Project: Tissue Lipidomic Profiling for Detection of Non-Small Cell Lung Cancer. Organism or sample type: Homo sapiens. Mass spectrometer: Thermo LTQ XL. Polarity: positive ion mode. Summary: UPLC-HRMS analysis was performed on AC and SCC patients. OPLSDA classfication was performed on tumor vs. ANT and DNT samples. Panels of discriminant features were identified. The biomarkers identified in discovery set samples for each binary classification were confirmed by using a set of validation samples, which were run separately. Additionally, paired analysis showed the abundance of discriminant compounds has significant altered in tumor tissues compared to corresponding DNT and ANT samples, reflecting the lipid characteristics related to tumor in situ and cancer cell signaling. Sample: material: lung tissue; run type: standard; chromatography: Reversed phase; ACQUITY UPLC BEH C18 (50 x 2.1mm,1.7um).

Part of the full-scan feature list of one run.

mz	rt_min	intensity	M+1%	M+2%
444.398	1.90	2.0e5	-	-
328.321	1.90	1.4e5	-	-
517.434	1.90	1.4e5	-	-
520.333	1.90	1.1e5	-	-
322.295	1.90	1.1e5	-	-
409.339	1.90	9.6e4	-	-
343.332	1.90	8.4e4	-	-
246.122	1.90	8.0e4	-	-
252.189	1.90	7.6e4	-	-
126.128	1.90	7.6e4	-	-
369.348	1.90	7.2e4	-	-
178.098	1.90	6.8e4	-	-
495.452	1.94	1.7e5	-	-
103.956	1.94	1.1e5	-	-
254.248	1.94	1.1e5	-	-
425.305	1.94	9.7e4	-	-
133.097	1.94	8.7e4	-	-
139.018	1.94	7.2e4	-	-
267.095	1.94	6.8e4	-	-
142.086	1.97	9.8e4	-	-
320.288	1.97	9.5e4	-	-
394.308	1.97	9.3e4	-	-
120.056	1.97	8.7e4	-	-
181.122	1.97	8.2e4	-	-
437.374	1.97	8.1e4	-	-
167.082	1.97	8.1e4	-	-
285.335	1.97	7.6e4	-	-
471.309	2.01	3.3e5	-	-
206.072	2.01	2.8e5	-	-
579.510	2.01	2.4e5	-	-
206.046	2.01	2.3e5	-	-
450.379	2.01	2.1e5	-	-
409.312	2.01	9.2e4	-	-
143.118	2.01	8.9e4	-	-
157.122	2.01	8.5e4	-	-
149.071	2.04	1.5e5	-	-
198.124	2.04	1.1e5	-	-
109.076	2.04	1.1e5	-	-
188.128	2.04	7.5e4	-	-
429.389	2.07	1.3e5	-	-
759.223	2.07	9.3e4	-	-
182.190	2.07	8.7e4	-	-
274.105	2.07	8.4e4	-	-
313.366	2.07	8.3e4	-	-
180.081	2.07	7.6e4	-	-
202.108	2.07	7.6e4	-	-
330.287	2.07	7.1e4	-	-
790.672	2.11	1.4e5	-	-
172.170	2.11	8.9e4	-	-
183.092	2.11	7.8e4	-	-
614.887	2.15	1.4e5	-	-
136.112	2.15	1.0e5	-	-
441.298	2.15	9.2e4	-	-
379.302	2.15	9.1e4	-	-
212.118	2.15	6.8e4	-	-
429.240	2.18	1.5e5	-	-
123.081	2.18	9.1e4	-	-
150.076	2.18	8.8e4	-	-
119.086	2.18	7.5e4	-	-
950.635	2.22	1.4e5	-	-
429.340	2.22	1.2e5	-	-
130.065	2.22	1.1e5	-	-
295.227	2.22	9.6e4	-	-
658.412	2.22	8.6e4	-	-
272.222	2.25	3.1e5	-	-
341.305	2.25	1.6e5	-	-
338.363	2.25	1.4e5	-	-
278.210	2.25	1.4e5	-	-
570.861	2.25	1.2e5	-	-
311.314	2.25	1.1e5	-	-
153.091	2.25	1.1e5	-	-
237.185	2.25	1.1e5	-	-
744.562	2.25	1.0e5	-	-
473.266	2.25	9.2e4	-	-
449.058	2.25	9.2e4	-	-
127.039	2.25	8.7e4	-	-
503.321	2.25	8.6e4	-	-
163.112	2.25	7.5e4	-	-
371.316	2.29	1.6e5	-	-
406.352	2.29	1.4e5	-	-
173.081	2.29	1.3e5	-	-
314.269	2.29	1.0e5	-	-
828.620	2.29	1.0e5	-	-
133.101	2.29	8.5e4	-	-
181.122	2.29	7.7e4	-	-
557.562	2.32	3.1e5	-	-
758.222	2.32	1.2e5	-	-
409.339	2.32	1.2e5	-	-
406.357	2.32	1.1e5	-	-
570.458	2.32	8.8e4	-	-
486.294	2.32	8.0e4	-	-
367.376	2.32	8.0e4	-	-
443.035	2.32	7.9e4	-	-
350.306	2.36	2.4e5	-	-
519.157	2.39	1.2e5	-	-
327.253	2.39	9.3e4	-	-
454.373	2.39	7.5e4	-	-
472.436	2.43	1.2e5	-	-
150.076	2.43	1.1e5	-	-
222.020	2.43	9.3e4	-	-
410.347	2.43	8.1e4	-	-
229.180	2.43	8.0e4	-	-
270.279	2.43	7.7e4	-	-
267.195	2.43	7.6e4	-	-
461.273	2.43	7.4e4	-	-
126.066	2.43	7.4e4	-	-
309.019	2.43	7.4e4	-	-
445.401	2.43	7.0e4	-	-
197.037	2.46	9.3e4	-	-
517.311	2.46	9.1e4	-	-
636.900	2.46	8.9e4	-	-
198.149	2.46	6.7e4	-	-
138.066	2.50	1.1e5	-	-
367.121	2.50	9.7e4	-	-
320.316	2.50	9.1e4	-	-
184.073	2.54	1.0e5	-	-
467.194	2.54	8.5e4	-	-
150.066	2.54	6.5e4	-	-
425.305	2.57	1.2e5	-	-
223.064	2.57	1.1e5	-	-
352.246	2.57	9.9e4	-	-
133.101	2.57	8.9e4	-	-
496.421	2.57	8.7e4	-	-
185.092	2.57	7.9e4	-	-
150.103	2.60	1.3e5	-	-
153.066	2.60	9.0e4	-	-
217.047	2.60	8.8e4	-	-
137.096	2.60	7.1e4	-	-
453.167	2.60	7.0e4	-	-
789.669	2.64	2.6e5	-	-
163.112	2.64	1.0e5	-	-
142.050	2.68	1.6e5	-	-
386.399	2.68	1.3e5	-	-
173.092	2.68	8.9e4	-	-
146.060	2.68	6.9e4	-	-
184.986	2.71	2.8e5	-	-
246.122	2.71	9.5e4	-	-
473.266	2.71	9.3e4	-	-
168.016	2.71	8.9e4	-	-
103.956	2.71	8.0e4	-	-
127.039	2.71	7.3e4	-	-
505.421	2.75	2.4e5	44	-
564.359	2.75	1.0e5	-	-
186.185	2.75	1.0e5	-	-
143.118	2.75	8.1e4	-	-
1098.678	2.75	7.4e4	-	-
759.223	2.75	6.8e4	-	-
647.497	2.78	1.4e5	-	-
202.108	2.78	1.0e5	-	-
291.272	2.78	9.3e4	-	-
230.175	2.78	8.1e4	-	-
313.366	2.78	7.3e4	-	-
934.639	2.82	3.7e5	63	-
939.595	2.82	3.5e5	-	-
429.389	2.82	1.2e5	-	-
306.116	2.82	1.0e5	-	-
155.081	2.82	9.6e4	-	-
157.122	2.82	9.1e4	-	-
150.066	2.82	9.0e4	-	-
345.079	2.82	9.0e4	-	-
142.086	2.82	7.6e4	-	-
790.672	2.85	1.6e5	-	-
181.065	2.85	1.1e5	-	-
357.008	2.85	9.3e4	-	-
120.056	2.85	9.0e4	-	-
156.102	2.85	8.4e4	-	-
165.102	2.85	8.0e4	-	-
370.432	2.85	7.6e4	-	-
167.082	2.89	1.2e5	-	-
367.121	2.89	1.0e5	-	-
668.422	2.89	8.8e4	-	-
298.021	2.89	8.4e4	-	-
172.097	2.89	6.9e4	-	-
164.082	2.92	1.1e5	-	-
411.105	2.92	7.5e4	-	-
215.164	2.92	6.0e4	-	-
528.499	2.96	1.1e5	-	-
152.082	2.96	1.1e5	-	-
236.168	2.96	1.1e5	-	-
137.025	2.96	1.0e5	-	-
139.018	2.96	9.6e4	-	-
537.167	2.96	7.6e4	-	-
330.286	2.96	7.5e4	-	-
199.075	2.96	6.8e4	-	-
174.103	2.96	6.6e4	-	-
488.395	3.00	3.0e5	35	-
312.326	3.00	1.5e5	-	-
327.253	3.00	1.1e5	-	-
167.107	3.00	1.0e5	-	-
229.180	3.00	9.4e4	-	-
123.081	3.00	7.6e4	-	-
135.081	3.00	7.5e4	-	-
144.175	3.02	1.3e5	-	-
254.248	3.02	1.3e5	-	-
443.036	3.02	1.0e5	-	-
226.217	3.02	8.5e4	-	-
237.185	3.02	7.6e4	-	-
183.102	3.02	7.1e4	-	-
231.251	3.02	6.5e4	-	-
268.263	3.03	9.6e4	-	-
